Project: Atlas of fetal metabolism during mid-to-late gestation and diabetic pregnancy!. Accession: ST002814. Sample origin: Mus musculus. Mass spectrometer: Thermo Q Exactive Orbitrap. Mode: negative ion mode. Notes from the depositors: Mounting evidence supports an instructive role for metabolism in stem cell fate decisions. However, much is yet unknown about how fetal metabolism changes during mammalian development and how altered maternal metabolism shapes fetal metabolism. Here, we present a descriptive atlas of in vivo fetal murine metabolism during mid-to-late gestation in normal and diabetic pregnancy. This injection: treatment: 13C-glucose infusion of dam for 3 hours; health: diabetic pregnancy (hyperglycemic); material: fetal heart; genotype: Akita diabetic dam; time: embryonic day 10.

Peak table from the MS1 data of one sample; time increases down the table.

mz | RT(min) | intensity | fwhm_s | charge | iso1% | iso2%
335.0947 | 5.84 | 2.3e4 | 19 | - | - | -
209.0784 | 5.84 | 2.1e4 | 13 | - | - | -
77.0131 | 5.84 | 2.1e4 | 104 | - | - | -
480.1393 | 5.89 | 1.4e5 | 25 | 1 | 19 | -
230.0097 | 5.89 | 9.3e4 | 19 | - | - | -
189.0757 | 5.89 | 9.1e4 | 50 | - | - | -
155.0105 | 5.89 | 7.5e4 | 22 | - | - | -
114.0678 | 5.89 | 4.9e4 | 22 | - | - | -
784.1483 | 5.89 | 4.8e4 | 25 | - | - | -
99.0071 | 5.89 | 3.8e4 | 56 | - | - | -
192.0870 | 5.89 | 3.6e4 | 28 | - | - | -
398.0993 | 5.89 | 3.3e4 | 13 | - | - | -
243.0868 | 5.89 | 3.0e4 | 66 | - | - | -
193.0345 | 5.89 | 2.8e4 | 85 | - | - | -
140.9768 | 5.89 | 2.7e4 | 48 | - | - | -
245.0661 | 5.89 | 2.6e4 | 35 | - | - | -
187.0350 | 5.89 | 2.5e4 | 22 | - | - | -
326.9833 | 5.89 | 2.5e4 | 22 | - | - | -
356.0916 | 5.89 | 1.9e4 | 13 | - | - | -
185.0559 | 5.89 | 1.8e4 | 19 | - | - | -
277.1288 | 5.89 | 1.6e4 | 19 | - | - | -
143.0113 | 5.89 | 1.6e4 | 51 | - | - | -
250.0361 | 5.94 | 8.7e4 | 54 | - | - | -
168.0767 | 5.94 | 7.4e4 | 22 | - | - | -
235.9529 | 5.94 | 6.2e4 | 25 | - | - | -
198.9534 | 5.94 | 6.1e4 | 89 | - | - | -
184.9673 | 5.94 | 6.0e4 | 25 | - | - | -
258.9205 | 5.94 | 5.9e4 | 80 | - | - | -
276.9312 | 5.94 | 5.1e4 | 54 | - | - | -
139.9976 | 5.94 | 3.4e4 | 19 | - | - | -
182.9796 | 5.94 | 3.3e4 | 51 | - | - | -
298.9129 | 5.94 | 3.2e4 | 51 | - | - | -
134.9718 | 5.94 | 3.0e4 | 48 | - | - | -
215.0465 | 5.94 | 3.0e4 | 48 | - | - | -
151.0248 | 5.94 | 2.9e4 | 38 | - | - | -
172.0455 | 5.94 | 2.6e4 | 16 | - | - | -
202.0711 | 5.94 | 2.5e4 | 35 | - | - | -
171.0190 | 5.94 | 1.8e4 | 35 | - | - | -
155.0702 | 5.94 | 1.6e4 | 79 | - | - | -
272.0183 | 5.94 | 1.5e4 | 16 | - | - | -
235.1207 | 5.94 | 1.5e4 | 35 | - | - | -
136.9901 | 5.94 | 1.5e4 | 38 | - | - | -
119.0336 | 6.00 | 2.5e5 | 29 | - | - | -
152.0010 | 6.00 | 1.8e5 | 28 | - | - | -
206.0458 | 6.00 | 1.0e5 | 61 | - | - | -
282.0840 | 6.00 | 8.5e4 | 29 | - | - | -
402.0927 | 6.00 | 6.6e4 | 16 | - | - | -
140.0704 | 6.00 | 6.4e4 | 63 | - | - | -
187.1077 | 6.00 | 6.1e4 | 25 | - | - | -
122.9662 | 6.00 | 6.0e4 | 58 | - | - | -
217.0709 | 6.00 | 5.5e4 | 44 | - | - | -
336.8978 | 6.00 | 5.3e4 | 29 | - | - | -
114.0413 | 6.00 | 5.0e4 | 19 | - | - | -
114.0506 | 6.00 | 3.4e4 | 22 | - | - | -
175.0715 | 6.00 | 3.3e4 | 25 | - | - | -
304.9804 | 6.00 | 3.1e4 | 16 | - | - | -
253.0187 | 6.00 | 3.1e4 | 22 | - | - | -
249.0611 | 6.00 | 3.1e4 | 25 | - | - | -
245.1026 | 6.00 | 2.9e4 | 54 | - | - | -
377.1411 | 6.00 | 2.9e4 | 54 | - | - | -
374.1021 | 6.00 | 2.8e4 | 25 | - | - | -
288.0208 | 6.00 | 2.5e4 | 16 | - | - | -
330.9962 | 6.00 | 2.3e4 | 13 | - | - | -
208.9920 | 6.00 | 2.2e4 | 13 | - | - | -
182.0198 | 6.00 | 2.0e4 | 25 | - | - | -
215.0223 | 6.00 | 1.9e4 | 16 | - | - | -
189.0033 | 6.00 | 1.9e4 | 16 | - | - | -
143.0337 | 6.05 | 1.1e5 | 47 | - | - | -
177.0395 | 6.05 | 1.0e5 | 45 | - | - | -
352.0638 | 6.05 | 6.6e4 | 25 | - | - | -
300.0389 | 6.05 | 6.0e4 | 45 | - | - | -
192.0502 | 6.05 | 5.6e4 | 25 | - | - | -
182.9972 | 6.05 | 4.4e4 | 54 | - | - | -
193.0498 | 6.05 | 4.0e4 | 32 | - | - | -
157.0243 | 6.05 | 3.5e4 | 50 | - | - | -
173.0194 | 6.05 | 3.5e4 | 25 | - | - | -
99.0074 | 6.05 | 3.4e4 | 16 | - | - | -
114.0871 | 6.05 | 3.1e4 | 22 | - | - | -
138.0295 | 6.05 | 2.6e4 | 38 | - | - | -
206.0311 | 6.05 | 2.2e4 | 19 | - | - | -
134.9599 | 6.05 | 2.1e4 | 38 | - | - | -
195.0403 | 6.05 | 2.1e4 | 22 | - | - | -
411.0891 | 6.05 | 1.9e4 | 32 | - | - | -
170.0811 | 6.05 | 1.9e4 | 54 | - | - | -
208.9338 | 6.05 | 1.9e4 | 16 | - | - | -
178.0248 | 6.05 | 1.8e4 | 19 | - | - | -
263.1131 | 6.05 | 1.8e4 | 19 | - | - | -
228.0870 | 6.05 | 1.8e4 | 28 | - | - | -
632.1716 | 6.05 | 1.7e4 | 23 | - | - | -
226.0713 | 6.05 | 1.7e4 | 19 | - | - | -
256.0490 | 6.05 | 1.6e4 | 13 | - | - | -
149.0596 | 6.05 | 1.4e4 | 16 | - | - | -
202.0476 | 6.10 | 3.1e5 | 22 | 1 | 9 | -
132.0289 | 6.10 | 2.6e5 | 38 | - | - | -
391.1538 | 6.10 | 2.3e5 | 22 | 1 | 18 | -
215.0916 | 6.10 | 1.8e5 | 25 | - | - | -
383.1217 | 6.10 | 1.5e5 | 16 | 1 | 16 | -
151.0599 | 6.10 | 1.4e5 | 25 | - | - | -
200.0225 | 6.10 | 1.2e5 | 22 | - | - | -
185.0808 | 6.10 | 1.1e5 | 29 | - | - | -
